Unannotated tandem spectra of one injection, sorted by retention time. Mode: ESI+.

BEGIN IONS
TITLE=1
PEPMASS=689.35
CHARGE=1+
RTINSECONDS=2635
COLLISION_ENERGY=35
465.28 999
END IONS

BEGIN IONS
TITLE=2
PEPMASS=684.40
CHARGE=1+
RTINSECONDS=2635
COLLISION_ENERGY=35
196.16 170
202.19 113
226.36 106
343.19 85
350.19 143
352.66 202
422.41 77
440.33 91
449.20 193
453.18 400
454.21 93
459.61 111
471.14 86
472.12 390
521.56 116
547.35 83
572.07 144
594.83 192
598.33 129
610.65 149
620.42 68
624.35 165
625.65 128
648.59 103
652.50 139
665.97 476
666.58 999
667.42 195
END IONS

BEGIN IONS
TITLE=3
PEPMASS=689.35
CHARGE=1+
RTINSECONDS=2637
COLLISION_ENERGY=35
465.23 999
END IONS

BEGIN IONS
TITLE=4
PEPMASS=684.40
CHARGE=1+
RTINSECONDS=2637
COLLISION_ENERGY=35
319.63 46
348.22 48
359.24 79
363.08 85
375.86 130
392.34 46
398.27 51
428.24 58
429.15 51
439.93 55
454.42 283
471.56 230
557.16 121
558.19 58
571.30 68
574.24 93
583.47 70
586.66 113
587.29 90
597.49 53
598.36 143
624.26 58
626.31 51
639.41 98
648.26 106
657.01 115
666.41 999
675.48 114
END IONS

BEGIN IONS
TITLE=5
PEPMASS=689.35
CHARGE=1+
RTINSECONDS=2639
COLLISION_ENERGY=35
465.26 999
END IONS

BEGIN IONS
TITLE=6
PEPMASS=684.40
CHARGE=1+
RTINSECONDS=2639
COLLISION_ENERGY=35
227.02 65
304.33 105
325.14 85
341.28 120
368.11 60
399.09 80
453.83 233
454.50 282
464.11 59
471.07 84
482.22 84
506.12 73
508.72 118
513.53 90
522.09 84
565.16 183
572.40 58
582.48 99
612.35 58
623.97 145
625.42 123
626.14 109
630.87 67
638.55 83
649.62 142
656.22 97
666.31 999
667.42 96
END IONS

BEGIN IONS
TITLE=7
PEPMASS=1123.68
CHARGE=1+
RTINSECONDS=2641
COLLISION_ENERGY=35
863.58 25
994.58 74
1037.61 38
1065.62 999
1066.61 35
1095.64 35
1105.67 248
END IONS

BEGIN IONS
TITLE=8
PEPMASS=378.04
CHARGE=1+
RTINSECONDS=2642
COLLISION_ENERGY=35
310.00 999
END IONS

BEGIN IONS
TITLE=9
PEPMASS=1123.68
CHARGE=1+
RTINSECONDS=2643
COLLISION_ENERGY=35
863.50 21
898.52 21
994.57 75
1037.61 39
1065.59 999
1066.70 29
1095.63 35
1105.66 239
END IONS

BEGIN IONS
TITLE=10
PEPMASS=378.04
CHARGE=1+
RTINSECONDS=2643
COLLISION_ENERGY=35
309.97 999
END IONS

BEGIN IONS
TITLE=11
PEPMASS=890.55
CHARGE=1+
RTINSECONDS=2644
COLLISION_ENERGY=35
357.18 203
419.32 185
533.19 197
547.40 184
549.41 536
550.44 280
551.28 782
581.27 704
583.45 352
597.27 380
749.59 232
760.48 268
761.34 442
774.45 312
788.44 239
793.52 288
801.89 526
802.99 335
804.60 283
807.87 235
816.77 912
819.76 231
829.43 183
840.74 306
844.42 304
871.43 189
872.50 999
873.57 337
END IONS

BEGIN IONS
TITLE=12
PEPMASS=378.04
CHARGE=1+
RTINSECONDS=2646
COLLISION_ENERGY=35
309.95 999
END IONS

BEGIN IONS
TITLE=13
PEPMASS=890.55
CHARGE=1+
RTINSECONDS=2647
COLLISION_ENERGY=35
455.34 361
533.40 489
543.50 334
548.47 343
549.38 317
551.28 329
565.36 336
581.25 600
582.41 309
583.34 434
597.24 390
675.38 294
687.11 259
728.45 267
746.17 447
760.30 836
761.57 260
773.96 400
794.43 232
803.04 433
804.39 230
808.33 279
816.03 269
816.96 497
829.77 322
837.35 397
862.78 244
872.29 999
END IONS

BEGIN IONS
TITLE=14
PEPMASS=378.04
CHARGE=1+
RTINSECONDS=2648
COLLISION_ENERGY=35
309.96 999
END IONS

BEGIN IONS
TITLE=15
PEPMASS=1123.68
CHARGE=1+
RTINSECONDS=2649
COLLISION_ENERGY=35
863.44 24
994.58 76
1037.67 40
1065.62 999
1066.70 32
1095.63 35
1105.61 259
END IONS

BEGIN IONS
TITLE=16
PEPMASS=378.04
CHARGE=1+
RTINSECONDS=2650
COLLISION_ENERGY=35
309.97 999
END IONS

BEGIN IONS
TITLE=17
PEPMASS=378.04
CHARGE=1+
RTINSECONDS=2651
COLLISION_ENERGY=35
309.97 999
END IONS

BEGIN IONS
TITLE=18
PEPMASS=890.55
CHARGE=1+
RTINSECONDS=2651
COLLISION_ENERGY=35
439.20 458
503.42 277
533.41 217
543.37 266
549.35 804
551.52 279
553.33 242
565.45 452
581.35 999
583.36 253
597.29 339
598.37 269
641.52 229
646.36 247
661.29 269
705.46 220
721.43 295
746.28 308
760.61 342
761.53 476
793.71 313
816.86 348
843.53 265
844.40 440
846.18 248
868.54 227
871.55 522
872.53 727
END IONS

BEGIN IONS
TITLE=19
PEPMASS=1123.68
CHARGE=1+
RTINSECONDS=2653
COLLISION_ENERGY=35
863.52 22
994.62 73
1037.62 39
1065.61 999
1066.61 34
1095.63 34
1105.66 241
END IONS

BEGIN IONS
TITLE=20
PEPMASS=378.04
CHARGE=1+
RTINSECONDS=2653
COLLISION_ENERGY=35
310.00 999
END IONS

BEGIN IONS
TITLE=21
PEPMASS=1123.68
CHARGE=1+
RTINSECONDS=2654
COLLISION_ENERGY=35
863.47 29
994.57 70
1037.65 38
1065.60 999
1066.69 30
1095.63 39
1105.66 242
END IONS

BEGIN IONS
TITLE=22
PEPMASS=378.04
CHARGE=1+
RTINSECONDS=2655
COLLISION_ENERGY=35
309.97 999
END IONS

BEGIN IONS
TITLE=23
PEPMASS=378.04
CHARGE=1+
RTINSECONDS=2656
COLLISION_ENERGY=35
309.96 999
END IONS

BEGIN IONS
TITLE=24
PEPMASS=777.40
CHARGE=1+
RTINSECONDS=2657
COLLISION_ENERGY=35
385.27 179
465.26 305
466.28 419
467.23 294
469.28 186
497.38 187
533.32 315
549.31 185
551.36 419
552.33 373
553.35 196
565.46 562
579.34 276
592.29 325
605.33 220
607.34 200
619.35 249
633.34 303
647.36 413
661.50 192
663.33 747
675.43 783
676.38 640
691.49 953
693.36 466
717.42 387
731.36 331
759.40 999
END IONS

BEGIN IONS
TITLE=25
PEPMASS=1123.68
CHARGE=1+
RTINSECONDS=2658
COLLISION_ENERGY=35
863.59 24
994.57 78
1037.65 42
1065.62 999
1066.70 35
1095.61 34
1105.67 236
END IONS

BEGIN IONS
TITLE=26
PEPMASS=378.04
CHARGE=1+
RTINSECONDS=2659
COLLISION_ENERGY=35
309.96 999
END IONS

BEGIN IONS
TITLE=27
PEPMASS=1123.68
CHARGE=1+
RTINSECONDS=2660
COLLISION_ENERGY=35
863.48 23
994.55 75
1037.58 44
1065.61 999
1066.69 32
1095.72 34
1105.65 259
END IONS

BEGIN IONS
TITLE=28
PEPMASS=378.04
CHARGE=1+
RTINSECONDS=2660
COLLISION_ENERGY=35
309.97 999
END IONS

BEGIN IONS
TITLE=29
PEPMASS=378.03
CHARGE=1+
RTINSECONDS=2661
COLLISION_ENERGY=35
309.95 999
END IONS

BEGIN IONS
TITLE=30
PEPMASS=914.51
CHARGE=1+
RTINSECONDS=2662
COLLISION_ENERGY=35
289.45 53
568.23 131
574.37 54
604.57 49
617.40 73
635.27 75
636.12 50
653.29 69
681.39 136
682.28 77
701.53 52
726.06 52
734.31 111
742.14 55
752.49 65
785.32 100
794.49 89
798.07 65
822.57 79
827.39 102
828.33 124
829.28 52
833.10 54
836.90 77
878.66 59
895.54 586
896.53 999
905.48 48
END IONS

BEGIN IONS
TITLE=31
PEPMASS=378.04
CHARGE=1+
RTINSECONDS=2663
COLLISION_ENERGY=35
309.95 999
END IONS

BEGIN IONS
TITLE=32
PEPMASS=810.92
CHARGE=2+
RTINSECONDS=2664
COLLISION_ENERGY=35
308.29 22
666.07 127
680.03 548
680.98 39
706.40 59
722.66 139
728.06 42
736.57 999
737.50 76
788.11 168
792.75 34
793.46 59
801.70 39
994.46 35
995.53 20
1065.42 68
1066.50 37
1164.53 165
1165.56 89
1221.59 61
1222.61 38
END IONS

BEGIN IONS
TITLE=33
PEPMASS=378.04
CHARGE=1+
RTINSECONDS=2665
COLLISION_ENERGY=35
309.98 999
END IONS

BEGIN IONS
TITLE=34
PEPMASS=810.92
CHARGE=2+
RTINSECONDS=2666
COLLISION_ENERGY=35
308.31 43
439.22 30
456.22 26
538.18 28
666.06 252
667.01 36
679.86 519
680.51 363
706.45 103
707.47 41
722.41 114
723.11 139
727.67 89
728.47 37
736.40 999
737.01 774
788.13 305
788.99 29
793.18 152
793.96 55
801.71 60
994.48 66
1065.53 124
1066.56 59
1164.53 311
1165.59 158
1221.56 122
1222.54 78
END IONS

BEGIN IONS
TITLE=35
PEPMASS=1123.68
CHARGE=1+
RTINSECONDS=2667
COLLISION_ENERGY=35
863.52 22
994.66 73
1037.65 45
1065.62 999
1066.71 41
1095.63 34
1105.62 228
END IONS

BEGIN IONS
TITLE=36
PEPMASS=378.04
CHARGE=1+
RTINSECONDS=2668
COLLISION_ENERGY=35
309.99 999
END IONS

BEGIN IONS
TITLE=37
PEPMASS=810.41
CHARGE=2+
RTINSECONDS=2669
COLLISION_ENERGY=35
308.22 28
456.28 24
665.89 93
666.59 67
679.87 315
680.49 240
706.49 51
707.44 23
722.38 86
723.03 77
727.64 55
736.58 999
737.45 72
788.12 174
788.96 22
793.13 95
793.92 40
801.96 24
994.44 41
995.44 22
1065.48 82
1066.48 42
1164.53 181
1165.55 93
1221.55 75
1222.58 46
END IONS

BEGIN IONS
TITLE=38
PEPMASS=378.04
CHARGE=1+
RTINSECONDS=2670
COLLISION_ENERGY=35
309.94 999
END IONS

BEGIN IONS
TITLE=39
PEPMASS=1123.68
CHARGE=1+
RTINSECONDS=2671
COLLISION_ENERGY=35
863.39 28
994.58 68
1037.63 37
1065.59 999
1066.57 30
1095.64 37
1105.66 249
END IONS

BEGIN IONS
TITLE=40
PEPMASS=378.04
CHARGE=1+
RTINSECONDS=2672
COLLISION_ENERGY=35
309.95 999
END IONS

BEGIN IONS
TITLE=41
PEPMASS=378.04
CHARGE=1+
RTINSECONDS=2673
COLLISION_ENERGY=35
309.98 999
END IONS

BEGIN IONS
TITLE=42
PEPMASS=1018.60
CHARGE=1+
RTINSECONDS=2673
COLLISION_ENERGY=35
359.27 33
443.22 37
521.38 32
549.45 39
695.17 66
709.47 96
711.46 106
730.39 43
771.39 55
826.76 38
854.47 37
855.38 31
856.37 31
857.31 53
860.31 48
862.85 29
906.53 61
916.55 30
919.45 75
931.81 69
940.56 33
954.16 42
956.42 47
974.61 135
999.92 72
1000.54 999
1012.41 41
1018.35 41
END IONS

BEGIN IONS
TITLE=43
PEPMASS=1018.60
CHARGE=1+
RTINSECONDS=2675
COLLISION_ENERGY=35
405.25 50
418.41 31
460.36 34
522.35 52
541.98 28
609.44 47
688.37 27
693.32 44
695.30 72
696.17 140
710.11 63
711.23 320
712.60 39
727.36 44
739.40 58
773.42 37
796.30 35
842.44 49
855.37 35
856.70 349
915.52 46
921.61 28
956.53 66
972.25 30
974.39 77
989.63 29
1000.39 999
1001.12 33
END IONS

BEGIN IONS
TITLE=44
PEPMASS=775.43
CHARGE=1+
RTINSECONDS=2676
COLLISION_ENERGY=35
333.31 22
439.34 25
453.25 53
465.28 999
466.27 34
467.30 21
551.32 698
552.45 38
613.48 34
663.36 39
677.43 152
757.39 53
END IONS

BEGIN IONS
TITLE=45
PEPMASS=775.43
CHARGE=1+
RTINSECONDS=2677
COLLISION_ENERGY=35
333.19 26
439.23 35
453.30 59
465.26 999
466.32 30
551.32 754
552.31 23
613.46 33
663.39 46
677.40 117
757.34 32
END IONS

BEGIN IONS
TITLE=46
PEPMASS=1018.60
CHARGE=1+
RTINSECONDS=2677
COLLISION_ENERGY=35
476.32 61
496.99 43
549.22 150
565.55 56
615.39 39
630.56 43
695.38 171
707.35 64
709.26 47
710.86 174
711.50 896
727.38 51
740.43 62
741.23 51
792.58 74
820.52 36
838.10 39
856.66 143
857.70 98
874.59 97
920.68 59
932.27 45
956.56 38
960.43 48
974.54 268
1000.54 999
1001.73 71
1008.17 216
END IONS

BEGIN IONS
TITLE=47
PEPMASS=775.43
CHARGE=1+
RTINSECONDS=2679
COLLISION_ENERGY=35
333.30 27
439.25 34
453.24 66
465.25 999
551.29 920
552.33 25
613.44 34
663.35 43
677.36 87
757.36 23
END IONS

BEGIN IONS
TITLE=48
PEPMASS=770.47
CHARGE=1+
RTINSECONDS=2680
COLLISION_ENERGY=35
465.35 266
475.43 445
534.46 133
543.39 201
544.43 96
547.26 184
551.97 180
555.52 379
572.77 236
573.38 999
590.90 113
607.49 933
608.45 627
609.38 107
619.47 119
626.56 104
635.29 103
655.04 109
657.29 104
683.73 124
699.40 226
711.58 97
714.30 103
717.22 247
733.75 116
734.89 397
751.37 198
752.36 632
END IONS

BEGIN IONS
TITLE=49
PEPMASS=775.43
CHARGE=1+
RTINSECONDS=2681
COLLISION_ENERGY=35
439.25 35
453.26 74
465.25 829
551.28 999
552.32 28
613.44 34
663.32 43
677.37 76
END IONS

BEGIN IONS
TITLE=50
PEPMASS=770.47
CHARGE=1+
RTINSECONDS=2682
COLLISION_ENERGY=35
289.96 111
365.22 114
413.31 103
419.50 104
461.34 154
475.41 462
527.31 123
537.27 118
544.30 274
547.22 211
555.21 406
562.31 120
573.32 999
605.48 174
607.43 802
608.53 810
625.70 108
656.52 100
657.47 176
663.40 105
698.48 100
699.32 100
711.57 152
717.07 286
734.62 134
735.35 121
751.32 240
752.37 524
END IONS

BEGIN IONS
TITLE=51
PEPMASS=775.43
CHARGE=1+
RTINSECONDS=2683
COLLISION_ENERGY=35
333.19 25
439.25 41
453.30 68
465.23 775
466.26 23
551.28 999
552.36 37
613.41 28
663.33 41
677.37 90
757.48 26
END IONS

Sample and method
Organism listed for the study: Eucommia ulmoides
Mass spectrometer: LTQ-FT (Thermo Fisher Scientific)
Sample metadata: tissue: leaf; isolate: KDRI2022_SE33_EU0001; organism: Eucommia ulmoides
Study: Eucommia ulmoides leaf metabolite analysis
